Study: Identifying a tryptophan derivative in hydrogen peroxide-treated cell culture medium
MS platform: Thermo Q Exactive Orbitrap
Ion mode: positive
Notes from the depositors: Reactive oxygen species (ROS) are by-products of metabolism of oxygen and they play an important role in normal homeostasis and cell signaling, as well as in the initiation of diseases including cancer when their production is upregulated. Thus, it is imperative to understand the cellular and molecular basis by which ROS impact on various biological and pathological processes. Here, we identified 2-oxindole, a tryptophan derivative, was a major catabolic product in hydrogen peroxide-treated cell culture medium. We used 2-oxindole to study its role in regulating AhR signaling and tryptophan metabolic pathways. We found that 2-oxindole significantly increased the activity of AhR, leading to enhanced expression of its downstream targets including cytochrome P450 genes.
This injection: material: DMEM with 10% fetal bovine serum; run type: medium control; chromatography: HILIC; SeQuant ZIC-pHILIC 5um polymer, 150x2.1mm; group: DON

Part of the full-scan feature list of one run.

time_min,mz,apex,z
6.07,291.2341,7.3e4,-
6.07,93.0216,7.3e4,-
6.07,264.0810,6.2e4,-
6.07,176.0914,6.0e4,-
6.07,277.1272,5.6e4,-
6.07,200.0910,5.5e4,-
6.07,214.1544,5.4e4,-
6.07,147.0763,4.7e4,-
6.07,129.0658,4.6e4,-
6.09,261.2238,4.3e5,-
6.09,134.0547,2.6e5,-
6.09,306.1213,2.1e5,-
6.09,324.0904,1.2e5,-
6.09,241.9786,1.1e5,-
6.09,246.1136,9.9e4,-
6.09,97.0401,9.3e4,-
6.09,88.0369,7.2e4,-
6.09,260.1597,7.1e4,-
6.09,174.0757,6.5e4,-
6.09,148.0424,4.3e4,-
6.09,383.1005,4.1e4,-
6.11,99.0557,5.1e5,-
6.11,86.0606,2.5e5,-
6.11,225.0685,2.1e5,1
6.11,81.0453,2.1e5,-
6.11,137.0758,2.0e5,-
6.11,261.1339,1.6e5,1
6.11,133.9994,1.4e5,-
6.11,88.0398,1.2e5,-
6.11,130.0862,1.0e5,-
6.11,230.2470,8.6e4,-
6.11,112.0508,6.9e4,-
6.11,206.1049,6.4e4,-
6.11,212.0549,6.1e4,-
6.11,187.1073,4.6e4,-
6.13,287.1128,4.9e4,-
6.15,288.0968,8.9e4,-
6.15,182.0556,6.3e4,-
6.15,212.0398,5.8e4,-
6.15,88.0074,4.3e4,-
6.17,290.1700,4.3e4,-
6.19,154.0269,3.0e5,-
6.19,220.1780,1.9e5,1
6.19,220.0597,1.7e5,-
6.19,232.1073,5.7e4,-
6.19,150.0794,4.4e4,-
6.19,221.0915,4.1e4,-
6.21,258.0730,1.6e5,-
6.21,198.0867,1.1e5,-
6.24,160.0965,5.3e5,1
6.24,202.1068,4.1e5,-
6.24,184.0963,1.4e5,-
6.24,134.1175,8.6e4,-
6.24,90.0555,8.4e4,-
6.24,120.1021,8.4e4,-
6.24,178.0528,7.9e4,-
6.24,461.2094,6.8e4,-
6.24,453.1865,5.0e4,-
6.24,355.1276,4.5e4,-
6.24,171.0761,4.0e4,-
6.26,198.0243,8.8e4,-
6.26,219.9388,4.0e4,-
6.26,346.0726,4.0e4,-
6.28,154.0255,3.6e5,1
6.30,158.1173,4.9e5,1
6.30,137.0587,4.6e5,-
6.30,215.1385,3.4e5,1
6.30,128.0706,3.2e5,-
6.30,155.0580,2.6e5,1
6.30,112.0620,2.2e5,-
6.30,276.1255,1.0e5,-
6.30,154.1645,9.8e4,-
6.30,176.0427,8.2e4,-
6.30,310.1274,6.5e4,-
6.30,257.0085,4.5e4,-
6.32,338.1652,3.6e5,1
6.32,164.0667,2.0e5,-
6.32,219.0758,1.9e5,1
6.32,190.1432,1.5e5,-
6.32,351.1233,7.3e4,-
6.32,96.0449,4.2e4,-
6.34,154.0957,3.5e5,-
6.34,154.0268,2.6e5,-
6.34,139.0500,7.1e4,-
6.34,187.0572,4.9e4,-
6.34,366.0938,4.4e4,-
6.37,191.0908,5.3e4,-
6.39,154.0255,1.6e5,-
6.41,350.1200,5.3e5,-
6.41,137.0458,1.5e5,-
6.41,360.1471,1.3e5,-
6.43,166.0724,6.8e4,-
6.45,146.0810,4.5e5,1
6.45,165.0756,4.1e5,-
6.45,126.0663,3.3e5,-
6.45,111.0556,2.5e5,-
6.45,250.1277,2.3e5,1
6.45,218.1382,2.1e5,1
6.45,97.9918,1.3e5,-
6.45,100.1125,1.1e5,-
6.45,370.1533,6.2e4,-
6.45,87.0446,4.7e4,-
6.45,105.0743,4.1e4,-
6.48,146.1174,1.7e5,-
6.48,142.0862,7.6e4,-
6.48,103.0394,7.0e4,-
6.50,74.0607,2.8e5,-
6.50,141.0507,4.2e4,-
6.50,175.1075,4.2e4,-
6.52,137.0821,4.7e4,-
6.55,144.0654,8.4e4,-
6.57,100.0397,5.1e5,-
6.57,117.0661,9.2e4,-
6.57,85.0515,9.0e4,-
6.59,212.0379,1.2e5,-
6.59,255.1442,1.0e5,-
6.62,241.1538,3.2e5,1
6.62,131.0490,2.9e5,-
6.62,120.0566,2.4e5,-
6.62,149.0594,1.9e5,-
6.62,145.0971,7.5e4,-
6.62,115.0505,6.8e4,-
6.62,84.0814,5.5e4,-
6.62,276.1334,4.6e4,-
6.64,258.1690,1.4e5,-
6.64,241.2027,5.4e4,-
6.66,145.1333,3.0e5,-
6.66,212.0393,1.3e5,-
6.66,229.1539,1.0e5,-
6.66,214.1540,8.1e4,-
6.66,120.0089,7.7e4,-
6.66,208.1172,7.1e4,-
6.66,186.1135,5.7e4,-
6.69,162.0759,2.2e5,-
6.69,113.0349,1.4e5,-
6.69,187.1436,9.6e4,-
6.69,245.0759,7.8e4,-
6.69,259.0680,7.7e4,-
6.69,175.1438,7.3e4,-
6.69,235.0796,7.2e4,-
6.69,229.2268,4.1e4,-
6.71,302.1744,5.5e4,-
6.71,114.0318,5.2e4,-
6.74,204.1223,2.8e5,-
6.74,300.1196,9.2e4,-
6.74,166.3445,8.5e4,-
6.74,221.1165,7.0e4,-
6.74,217.1177,6.9e4,-
6.74,120.0328,6.5e4,-
6.74,534.1898,5.6e4,-
6.74,527.2227,3.9e4,-
6.76,276.1432,4.5e5,-
6.76,323.1528,1.6e5,-
6.76,201.0517,1.0e5,-
6.76,166.6804,9.5e4,-
6.76,165.4942,8.8e4,-
6.76,254.0898,6.7e4,-
6.76,366.1299,6.0e4,-
6.76,383.2162,5.8e4,-
6.76,267.0577,5.6e4,-
6.76,461.6176,5.2e4,-
6.78,212.0374,1.6e5,-
6.78,128.1075,1.0e5,-
6.78,214.0983,9.4e4,-
6.78,174.1123,8.8e4,-
6.78,204.0051,6.8e4,-
6.78,317.1330,6.4e4,-
6.78,279.2526,6.1e4,-
6.78,153.9987,4.9e4,-
6.78,193.0968,4.3e4,-
6.78,313.1746,4.2e4,-
6.81,188.0676,4.9e5,-
6.81,91.0547,4.5e5,1
6.81,120.0090,3.7e5,-
6.81,175.9854,2.9e5,-
6.81,140.0791,2.7e5,-
6.81,377.1728,2.6e5,1
6.81,167.1275,2.6e5,-
6.81,166.2039,2.1e5,-
6.81,148.0753,1.5e5,-
6.81,353.1459,1.2e5,-
6.81,103.0733,1.1e5,-
6.81,120.1533,1.0e5,-
6.81,121.0596,1.0e5,-
6.81,193.0941,9.7e4,-
6.81,176.2418,8.5e4,-
6.81,120.0332,7.2e4,-
6.81,176.0285,6.9e4,-
6.81,528.2399,6.9e4,-
6.81,175.1517,6.8e4,-
6.81,77.0388,6.6e4,-
6.81,628.3271,5.9e4,-
6.81,236.0721,5.6e4,-
6.81,364.2678,4.9e4,-
6.81,166.2355,4.7e4,-
6.81,215.0935,4.3e4,-
6.81,172.0755,4.2e4,-
6.81,294.2453,4.2e4,-
6.83,331.1640,5.3e5,1
6.83,190.0857,5.2e5,-
6.83,341.1913,3.8e5,-
6.83,121.0779,3.4e5,-
6.83,217.1393,3.1e5,-
6.83,158.0896,2.9e5,-
6.83,114.0729,2.8e5,-
6.83,174.1063,1.8e5,-
6.83,199.1156,1.6e5,-
6.83,121.0649,1.5e5,-
6.83,295.1508,1.5e5,-
6.83,93.0703,1.3e5,-
6.83,194.0840,1.2e5,-
6.83,105.0701,1.1e5,-
6.83,182.0807,1.0e5,-
6.83,904.7694,7.4e4,-
6.83,518.2123,7.2e4,-
6.83,277.1466,7.0e4,-
6.83,404.2167,7.0e4,-
6.83,351.2184,6.7e4,-
6.83,363.1729,6.1e4,-
6.83,213.0936,5.2e4,-
6.83,361.2432,5.2e4,-
6.83,157.0790,5.0e4,-
6.83,100.5303,5.0e4,-
6.83,340.1517,4.7e4,-
6.83,94.0656,4.6e4,-
6.83,213.0927,4.5e4,-
6.83,204.0416,4.3e4,-
6.83,454.1183,4.1e4,-
6.85,115.0868,5.1e5,-
6.85,124.0853,4.2e5,-
6.85,244.0626,1.8e5,-
6.85,212.0391,1.7e5,-
6.85,198.0948,1.6e5,-
6.85,317.1390,1.5e5,-
6.85,102.0467,1.5e5,-
6.85,121.1081,1.0e5,-
6.85,332.1094,8.7e4,-
6.85,387.1999,8.7e4,-
6.85,270.1078,6.9e4,-
6.85,91.0421,6.7e4,-
6.85,628.3153,6.5e4,-
6.85,166.6752,6.4e4,-
6.85,226.1944,5.9e4,-
6.85,102.0342,5.1e4,-
6.85,340.1878,4.1e4,-
6.85,304.2472,4.0e4,-
6.87,210.0494,3.7e5,-
6.87,120.1521,2.7e5,-
6.87,176.2396,2.1e5,-
6.87,152.1074,1.9e5,-
6.87,119.0731,1.0e5,-
6.87,165.8269,6.6e4,-
6.87,283.1603,6.6e4,-
6.87,186.9373,5.4e4,-
6.87,161.1070,5.3e4,-
6.87,286.0852,5.1e4,-
6.87,115.4043,5.0e4,-
6.87,120.1762,4.6e4,-
6.87,300.2888,4.5e4,-
6.87,133.8422,4.5e4,-
6.87,212.2620,4.2e4,-
6.87,104.0618,4.1e4,-
6.87,428.2031,4.1e4,-
6.89,176.0724,1.3e5,-
6.89,110.0779,8.7e4,-
6.89,108.0528,7.9e4,-
6.89,129.1840,6.9e4,-
6.89,226.1926,5.9e4,-
6.89,342.1583,5.6e4,-
6.89,353.4270,5.4e4,-
6.89,449.2197,4.3e4,-
6.89,120.2397,4.1e4,-
6.92,129.1308,2.9e5,-
6.92,169.0839,1.7e5,-
6.92,220.0765,1.2e5,-
6.92,172.1157,1.0e5,-
6.92,165.4944,7.3e4,-
6.92,189.0347,5.6e4,-
6.92,100.0938,4.0e4,-
6.94,129.0775,2.4e5,-
6.94,190.0492,2.4e5,-
6.94,212.1493,1.5e5,-
6.94,284.1246,8.9e4,-
6.94,98.0780,8.9e4,-
6.94,262.1098,7.2e4,-
6.94,159.1124,6.0e4,-
6.94,245.0589,5.9e4,-
6.94,210.0133,5.3e4,-
6.94,189.0711,4.5e4,-
6.96,208.1174,1.4e5,-
6.96,162.0762,1.1e5,-
6.96,221.0746,8.2e4,-
6.96,534.2531,6.5e4,-
6.96,162.9841,6.4e4,-
6.96,442.2059,5.0e4,-
6.96,105.0743,5.0e4,-
6.96,113.0712,4.6e4,-
6.96,223.0336,4.6e4,-
6.98,120.0573,5.1e5,-
6.98,120.1050,3.9e5,-
6.98,205.1177,1.0e5,-
6.98,247.1409,5.8e4,-
6.98,116.0555,5.6e4,-
6.98,338.3408,4.7e4,-
6.98,228.0970,4.3e4,-
6.98,204.0988,4.2e4,-
7.00,180.0439,6.3e4,-
7.00,235.9121,5.8e4,-
7.00,168.0438,4.6e4,-
7.00,194.1533,4.4e4,-
7.00,148.0601,4.2e4,-
7.02,214.0637,4.0e5,-
7.02,362.0847,1.7e5,1
7.02,282.2165,7.9e4,-
7.02,347.1338,7.6e4,-
7.02,164.0375,7.4e4,-
7.02,218.0709,7.0e4,-
7.02,137.0806,6.3e4,-
7.04,137.0456,4.7e4,-
7.04,174.0757,4.7e4,-
7.09,146.0268,4.4e4,-
7.09,135.1166,4.0e4,-
7.11,95.0608,3.8e5,1
7.11,86.0606,1.8e5,-
7.11,112.0508,1.4e5,-
7.11,128.9535,1.1e5,-
7.11,297.1434,5.7e4,-
7.11,155.0447,5.3e4,-
7.14,125.0903,7.5e4,-
7.16,138.0184,5.2e4,-
7.18,188.1275,3.9e5,-
7.18,210.1330,5.1e4,-
7.18,81.0453,4.6e4,-
7.20,236.1234,7.7e4,-
7.20,102.0716,7.6e4,-
7.22,212.1488,1.2e5,-
7.22,329.1412,5.1e4,-
7.22,139.0684,4.5e4,-
7.25,183.0870,2.7e5,-
7.25,203.0807,2.7e5,-
7.25,212.0373,1.5e5,-
7.25,194.0836,9.6e4,-
7.25,140.1247,8.0e4,-
7.25,416.2592,5.9e4,-
7.25,285.2162,5.9e4,-
7.25,213.0925,5.5e4,-
7.27,86.1110,4.5e5,-
7.27,176.0651,2.4e5,-
7.27,220.0917,1.3e5,-
7.27,132.2111,9.4e4,-
7.27,186.1230,8.4e4,-
7.27,140.0946,5.9e4,-
7.27,326.1911,4.8e4,-
7.27,132.1352,4.8e4,-
7.27,111.0443,3.9e4,-
7.29,144.1015,1.5e5,-
7.29,176.0842,7.1e4,-
7.29,131.6818,6.7e4,-
7.29,175.0860,5.3e4,-
7.29,203.1018,5.3e4,-
7.29,132.2030,5.0e4,-
7.31,173.1278,4.8e5,-
7.31,92.1266,1.9e5,-
7.31,168.0319,1.6e5,-
7.31,263.1953,1.4e5,-
7.31,133.1264,1.0e5,-
7.31,252.1008,8.6e4,-
7.31,342.1687,7.7e4,-
7.31,270.2126,7.4e4,-
7.31,163.0859,6.3e4,-
7.31,183.0824,6.0e4,-
7.31,209.1461,5.5e4,-
7.31,157.0795,5.1e4,-
7.34,136.0753,3.6e5,-
7.34,85.0420,3.4e5,-
7.34,134.1080,3.1e5,-
7.34,154.0833,1.7e5,-
7.34,140.1248,1.5e5,-
7.34,120.0445,8.6e4,-
7.34,94.0455,5.6e4,-
7.34,242.0761,5.2e4,-
7.34,432.2369,5.1e4,-
7.34,904.7894,5.1e4,-
7.34,247.0470,4.9e4,-
7.34,423.2761,4.4e4,-
7.36,92.0943,1.7e5,-
7.36,131.6819,1.1e5,-
7.36,132.5232,9.8e4,-
7.36,285.1773,8.2e4,-
7.36,172.0390,6.1e4,-
7.36,190.0138,6.1e4,-
7.36,133.0505,5.0e4,-
7.38,94.0655,3.1e5,-
7.38,156.0763,2.1e5,-
7.38,180.1449,1.6e5,-
7.38,146.0596,1.1e5,-
7.38,131.6852,7.3e4,-
7.38,178.1067,6.8e4,-
7.38,135.1090,6.8e4,-
7.38,628.3257,4.3e4,-
